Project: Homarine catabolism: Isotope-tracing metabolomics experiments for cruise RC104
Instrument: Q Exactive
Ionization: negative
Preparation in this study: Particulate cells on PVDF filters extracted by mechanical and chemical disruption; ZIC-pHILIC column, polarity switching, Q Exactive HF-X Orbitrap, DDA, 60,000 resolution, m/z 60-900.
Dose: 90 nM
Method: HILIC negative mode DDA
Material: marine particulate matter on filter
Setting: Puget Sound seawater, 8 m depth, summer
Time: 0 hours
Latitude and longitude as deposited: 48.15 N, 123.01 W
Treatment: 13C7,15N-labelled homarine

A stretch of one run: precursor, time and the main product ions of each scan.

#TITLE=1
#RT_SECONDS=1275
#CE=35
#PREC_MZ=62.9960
peak_mz,rel. int.
62.9961,100.0

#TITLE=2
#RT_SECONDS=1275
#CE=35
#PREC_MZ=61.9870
peak_mz,rel. int.
60.9919,1.0
61.9871,100.0
61.9952,51.9

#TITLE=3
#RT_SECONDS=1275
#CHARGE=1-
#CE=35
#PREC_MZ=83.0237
peak_mz,rel. int.
65.0133,2.1
68.0004,0.7
83.0238,100.0

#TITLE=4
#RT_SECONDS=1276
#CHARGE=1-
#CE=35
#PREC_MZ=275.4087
peak_mz,rel. int.
67.0681,6.4
74.9926,12.1
101.1329,6.8
133.0633,8.3
148.9614,6.1
154.9007,6.2
192.9721,10.3
204.1340,6.2
208.9492,74.4
219.0436,33.6
236.9217,11.3
238.9372,7.9
239.9253,11.3
248.9295,20.7
248.9422,23.2
248.9653,100.0
249.9117,26.5
249.9286,15.3
249.9665,34.8
252.9150,15.4
253.9135,8.5
257.9294,11.3
257.9455,7.9
258.9282,7.1
261.8921,6.5
261.9185,14.2
262.9175,14.0
271.9075,9.2

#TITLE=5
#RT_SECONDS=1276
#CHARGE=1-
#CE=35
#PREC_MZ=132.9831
peak_mz,rel. int.
65.0133,2.7
67.0290,1.1
74.9925,8.3
81.0445,0.5
82.0397,0.8
91.0290,3.6
92.0242,0.9
92.0322,0.8
93.0001,3.1
106.0398,3.4
132.9833,100.0

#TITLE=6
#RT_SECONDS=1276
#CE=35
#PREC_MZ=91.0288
peak_mz,rel. int.
50.0024,24.8
59.9660,2.6
64.0180,3.9
65.0134,2.7
72.9962,1.5
74.9895,22.9
91.0289,100.0

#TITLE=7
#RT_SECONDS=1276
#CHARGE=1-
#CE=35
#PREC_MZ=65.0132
peak_mz,rel. int.
64.0055,2.3
65.0133,100.0

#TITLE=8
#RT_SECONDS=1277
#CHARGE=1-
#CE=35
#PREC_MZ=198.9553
peak_mz,rel. int.
65.0132,4.5
66.0086,4.4
74.9926,55.7
75.8849,3.0
75.9797,3.0
76.9902,3.2
91.0289,3.5
92.0243,3.2
106.0398,5.2
125.8993,3.1
130.0401,4.0
132.9832,90.5
133.9842,3.8
144.0557,3.6
145.0399,4.8
145.0510,3.9
155.8875,3.2
157.0511,12.6
158.0349,3.2
171.0664,3.6
172.0506,12.2
172.0626,6.9
172.0704,3.9
172.9760,100.0
175.8868,3.0
177.1828,3.3
182.7888,3.2
198.9546,12.2

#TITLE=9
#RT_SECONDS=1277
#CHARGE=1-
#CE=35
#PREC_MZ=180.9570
peak_mz,rel. int.
74.9925,100.0
82.0397,4.0
140.9645,47.9
154.0402,3.3
158.9753,17.4

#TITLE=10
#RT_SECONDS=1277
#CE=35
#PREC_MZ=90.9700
peak_mz,rel. int.
50.0024,10.3
61.9490,0.7
62.9965,0.7
63.8984,0.8
64.0054,0.9
64.0180,2.5
65.0133,1.3
74.9896,10.6
76.0948,0.7
90.9701,100.0

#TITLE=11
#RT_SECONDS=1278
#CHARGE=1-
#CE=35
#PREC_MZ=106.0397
peak_mz,rel. int.
64.0180,9.4
65.0133,15.4
79.0289,1.0
106.0398,100.0

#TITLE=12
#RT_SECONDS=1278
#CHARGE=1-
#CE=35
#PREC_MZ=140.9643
peak_mz,rel. int.
63.9612,5.8
74.9925,100.0
99.0552,3.6
114.0086,3.1

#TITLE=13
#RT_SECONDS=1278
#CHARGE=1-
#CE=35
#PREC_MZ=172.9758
peak_mz,rel. int.
65.0133,10.5
67.0289,3.8
74.9925,48.2
81.0445,3.1
90.9701,12.6
91.0289,6.9
106.0398,6.2
119.0239,8.9
130.0400,4.4
131.0350,4.6
132.0556,15.6
132.9832,100.0
133.9840,3.4
146.0349,17.3
146.0713,4.8
154.9468,6.3
154.9588,23.6
172.9760,83.7

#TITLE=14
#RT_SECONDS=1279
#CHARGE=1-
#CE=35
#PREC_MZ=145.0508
peak_mz,rel. int.
64.0180,5.9
65.0133,7.1
77.0133,11.2
118.0399,100.0
145.0509,45.4

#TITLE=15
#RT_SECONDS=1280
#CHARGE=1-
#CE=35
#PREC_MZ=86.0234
peak_mz,rel. int.
51.0731,2.5
57.9922,3.6
58.0287,3.4
61.9191,2.9
75.9617,3.0
86.0235,100.0

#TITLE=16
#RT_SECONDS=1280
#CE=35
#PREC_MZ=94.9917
peak_mz,rel. int.
68.0129,3.0
76.9688,100.0
94.9917,59.1

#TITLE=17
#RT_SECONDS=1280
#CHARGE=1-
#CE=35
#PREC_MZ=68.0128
peak_mz,rel. int.
50.0024,37.3
65.9973,3.1
68.0129,100.0

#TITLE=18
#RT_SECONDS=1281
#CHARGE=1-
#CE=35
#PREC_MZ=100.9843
peak_mz,rel. int.
56.9946,58.5
57.8962,14.4
58.0286,94.2
60.9920,41.9
64.0217,14.3
73.0678,13.5
74.9926,100.0
75.9322,17.6
75.9483,13.2
83.0240,17.4

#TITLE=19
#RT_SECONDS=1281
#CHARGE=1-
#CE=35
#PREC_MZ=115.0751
peak_mz,rel. int.
59.0126,8.9
64.0181,5.6
67.9598,4.5
71.0126,9.8
71.0490,21.1
73.0395,36.3
74.9925,63.1
87.9620,4.3
89.0133,12.3
97.9301,5.3
104.8757,4.2
115.0752,100.0

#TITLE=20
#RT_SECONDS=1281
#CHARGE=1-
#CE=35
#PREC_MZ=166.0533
peak_mz,rel. int.
58.0285,2.8
65.0133,2.4
65.9974,2.4
67.0289,5.6
74.9925,5.1
79.9561,52.1
80.9640,4.0
81.0445,8.5
82.0398,10.1
83.0239,2.8
83.0433,2.6
85.0394,1.9
95.0238,2.9
97.0394,13.4
108.0556,3.4
109.0395,7.7
114.8743,1.9
121.0396,2.2
123.0553,4.1
124.0503,21.3
125.0346,5.0
136.0514,2.9
139.0503,6.4
140.1783,1.9
149.1559,1.9
166.0536,100.0

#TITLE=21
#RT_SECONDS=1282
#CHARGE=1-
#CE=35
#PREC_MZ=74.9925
peak_mz,rel. int.
74.9926,100.0

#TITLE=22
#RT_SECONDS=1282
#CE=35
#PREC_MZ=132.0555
peak_mz,rel. int.
50.0023,4.2
64.0179,5.9
65.0132,14.5
67.0289,60.4
74.9926,8.8
81.0445,21.0
90.0164,3.5
91.0289,100.0
105.0445,31.2
132.0555,83.4

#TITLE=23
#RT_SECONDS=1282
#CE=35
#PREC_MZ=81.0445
peak_mz,rel. int.
64.0180,4.3
65.0132,16.8
81.0445,100.0

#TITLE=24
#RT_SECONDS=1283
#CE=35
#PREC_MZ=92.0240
peak_mz,rel. int.
50.0024,7.1
65.0133,100.0
92.0241,58.9

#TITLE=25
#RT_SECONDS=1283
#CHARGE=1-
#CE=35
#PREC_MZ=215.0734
peak_mz,rel. int.
64.9691,1.0
65.0133,0.8
65.9570,10.7
66.9648,23.8
74.9926,3.3
82.0396,0.9
92.0491,2.5
93.0527,3.3
132.9833,2.5
138.0386,2.6
139.0419,2.1
142.9963,3.0
143.9998,5.6
144.0079,4.6
147.0997,7.8
148.9609,21.1
149.1155,13.4
158.0074,1.3
159.0105,2.2
171.0192,1.2
174.9402,5.1
188.0452,1.0
188.9533,1.8
192.9511,4.1
215.0735,100.0

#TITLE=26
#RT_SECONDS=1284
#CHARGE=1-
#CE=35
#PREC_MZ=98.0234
peak_mz,rel. int.
65.9974,1.6
66.0085,4.1
70.0286,4.9
80.0130,2.1
80.0241,2.9
89.9694,1.6
98.0235,100.0

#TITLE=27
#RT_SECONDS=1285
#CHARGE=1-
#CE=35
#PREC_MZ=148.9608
peak_mz,rel. int.
74.9925,57.7
106.0399,4.5
148.9609,100.0

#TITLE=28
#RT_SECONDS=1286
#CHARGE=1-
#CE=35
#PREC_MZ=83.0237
peak_mz,rel. int.
65.0133,1.9
68.0004,0.8
83.0238,100.0

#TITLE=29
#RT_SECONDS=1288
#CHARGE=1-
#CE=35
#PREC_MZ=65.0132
peak_mz,rel. int.
64.0054,2.5
65.0133,100.0

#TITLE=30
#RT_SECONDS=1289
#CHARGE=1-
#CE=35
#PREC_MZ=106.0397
peak_mz,rel. int.
64.0180,11.2
65.0132,14.2
79.0289,0.8
106.0398,100.0

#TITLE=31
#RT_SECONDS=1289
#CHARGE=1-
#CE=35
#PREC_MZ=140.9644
peak_mz,rel. int.
63.9612,5.2
74.9925,100.0
99.0552,3.0

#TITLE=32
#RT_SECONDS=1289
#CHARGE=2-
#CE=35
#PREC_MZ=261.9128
peak_mz,rel. int.
59.6795,6.4
60.9919,11.9
68.2019,6.7
69.6019,6.5
74.9925,27.1
75.9256,9.1
75.9934,6.9
123.6794,7.6
215.9372,7.9
217.9641,27.9
222.9436,9.8
225.4424,10.6
231.9494,10.9
232.4485,6.9
235.4281,8.0
235.9333,28.5
236.4334,7.8
244.9391,19.3
248.9230,26.5
257.8765,6.6
257.9289,100.0
258.4294,31.3
261.9125,62.9
270.9185,55.0
271.4181,11.8
312.0454,7.1
428.8837,8.9
429.6469,6.8

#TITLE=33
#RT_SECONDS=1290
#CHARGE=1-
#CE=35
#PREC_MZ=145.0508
peak_mz,rel. int.
64.0180,7.4
65.0133,6.5
77.0132,9.0
91.0289,3.6
105.0320,4.3
118.0399,100.0
145.0510,40.9

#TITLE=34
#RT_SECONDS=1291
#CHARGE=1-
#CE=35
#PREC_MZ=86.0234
peak_mz,rel. int.
55.5188,2.8
66.7473,3.0
86.0235,100.0

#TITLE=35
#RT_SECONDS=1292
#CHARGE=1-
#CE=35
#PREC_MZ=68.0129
peak_mz,rel. int.
50.0024,35.8
65.9973,2.7
68.0130,100.0

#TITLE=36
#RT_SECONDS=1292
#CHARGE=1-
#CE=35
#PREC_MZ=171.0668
peak_mz,rel. int.
59.0808,2.3
63.9988,2.5
65.0133,52.3
81.0445,7.1
89.0132,24.2
103.0285,3.0
105.0446,27.7
106.0398,10.4
118.0398,6.6
127.0754,7.3
129.0447,11.5
130.0399,23.4
144.0192,3.6
144.0557,52.6
145.0399,2.8
148.9608,4.7
153.9960,2.5
171.0668,100.0

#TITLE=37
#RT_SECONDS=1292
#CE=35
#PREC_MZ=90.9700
peak_mz,rel. int.
50.0024,8.7
59.9660,0.9
64.0181,1.4
65.0132,1.0
74.9895,10.3
90.9701,100.0

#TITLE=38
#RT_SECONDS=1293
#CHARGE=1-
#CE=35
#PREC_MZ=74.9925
peak_mz,rel. int.
74.9925,100.0

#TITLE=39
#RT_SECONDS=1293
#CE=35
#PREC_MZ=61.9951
peak_mz,rel. int.
60.9919,0.9
61.9871,100.0
61.9952,54.9

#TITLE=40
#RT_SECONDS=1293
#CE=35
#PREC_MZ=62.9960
peak_mz,rel. int.
60.9918,0.6
62.9961,100.0

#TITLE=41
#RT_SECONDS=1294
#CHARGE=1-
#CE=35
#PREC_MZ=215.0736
peak_mz,rel. int.
64.9690,0.9
65.0132,0.7
65.9570,10.4
66.9648,22.3
74.9925,2.6
92.0493,2.7
93.0331,0.7
93.0527,3.6
132.9833,2.6
138.0387,2.7
139.0419,1.7
142.9965,3.3
143.9999,4.6
144.0078,4.0
147.0999,8.5
148.9609,20.0
149.1155,12.9
158.0074,1.3
159.0107,2.2
174.9405,4.1
188.9531,1.6
192.9512,3.1
215.0736,100.0

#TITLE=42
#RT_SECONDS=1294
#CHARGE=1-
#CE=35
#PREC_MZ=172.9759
peak_mz,rel. int.
65.0133,9.7
67.0289,4.0
74.9925,47.8
81.0445,3.2
90.9701,13.6
91.0289,6.8
105.0445,3.8
106.0398,6.7
119.0238,9.6
131.0352,3.7
132.0555,14.2
132.9832,100.0
133.9840,3.5
146.0349,15.5
146.0716,4.3
154.9470,6.5
154.9588,23.8
172.9760,87.1

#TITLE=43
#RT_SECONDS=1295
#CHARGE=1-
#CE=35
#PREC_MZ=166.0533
peak_mz,rel. int.
58.0287,3.2
65.0133,6.0
65.9973,2.6
67.0289,4.0
74.9926,5.9
79.9561,49.8
80.9640,3.6
81.0445,8.7
82.0286,3.1
82.0398,7.9
83.0432,2.7
85.0395,2.7
86.0235,2.1
95.0239,2.0
96.0078,2.1
97.0396,13.6
98.0234,2.2
109.0396,5.4
123.0553,6.6
123.0666,3.1
124.0505,17.5
124.0867,2.2
125.0348,6.0
136.0511,2.7
139.0502,8.2
148.0505,2.6
150.0083,2.1
166.0536,100.0

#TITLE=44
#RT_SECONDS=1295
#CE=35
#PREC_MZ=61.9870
peak_mz,rel. int.
60.9919,0.9
61.9872,100.0
61.9952,56.0

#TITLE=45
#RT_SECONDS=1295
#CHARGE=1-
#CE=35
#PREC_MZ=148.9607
peak_mz,rel. int.
74.9926,61.8
106.0399,4.6
148.9609,100.0

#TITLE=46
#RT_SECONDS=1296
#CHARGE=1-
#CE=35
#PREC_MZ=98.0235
peak_mz,rel. int.
53.0268,1.4
57.0083,1.5
66.0085,4.9
70.0285,3.2
80.0129,2.0
80.0241,3.9
92.9228,1.6
98.0235,100.0

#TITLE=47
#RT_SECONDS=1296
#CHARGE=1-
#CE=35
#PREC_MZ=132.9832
peak_mz,rel. int.
64.0180,0.9
65.0133,3.5
67.0288,1.1
74.9925,8.0
82.0397,1.3
91.0289,4.2
92.0241,1.1
92.0322,0.6
93.0000,2.6
105.0444,0.9
106.0398,4.5
132.9832,100.0

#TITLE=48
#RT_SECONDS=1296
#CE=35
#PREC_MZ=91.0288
peak_mz,rel. int.
50.0024,21.7
57.0315,1.2
59.9662,2.7
64.0055,1.3
64.0181,4.1
65.0132,2.6
67.0618,1.3
74.9895,17.9
76.9151,1.3
91.0289,100.0

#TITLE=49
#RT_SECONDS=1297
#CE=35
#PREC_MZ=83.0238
peak_mz,rel. int.
65.0133,2.3
65.9974,0.7
68.0004,0.6
83.0238,100.0

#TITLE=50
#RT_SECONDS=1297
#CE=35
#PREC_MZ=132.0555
peak_mz,rel. int.
50.0024,3.7
64.0180,5.5
65.0133,15.2
67.0289,67.4
74.9925,8.8
77.0133,3.3
81.0446,21.5
91.0289,97.6
105.0446,33.9
132.0556,100.0

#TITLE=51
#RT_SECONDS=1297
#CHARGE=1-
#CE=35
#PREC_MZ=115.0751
peak_mz,rel. int.
59.0127,4.8
63.9113,3.0
71.0126,6.7
71.0490,13.7
73.0395,31.8
74.9926,45.4
85.0587,2.8
88.0181,4.2
89.0133,8.9
93.1095,3.2
100.8811,3.1
115.0753,100.0
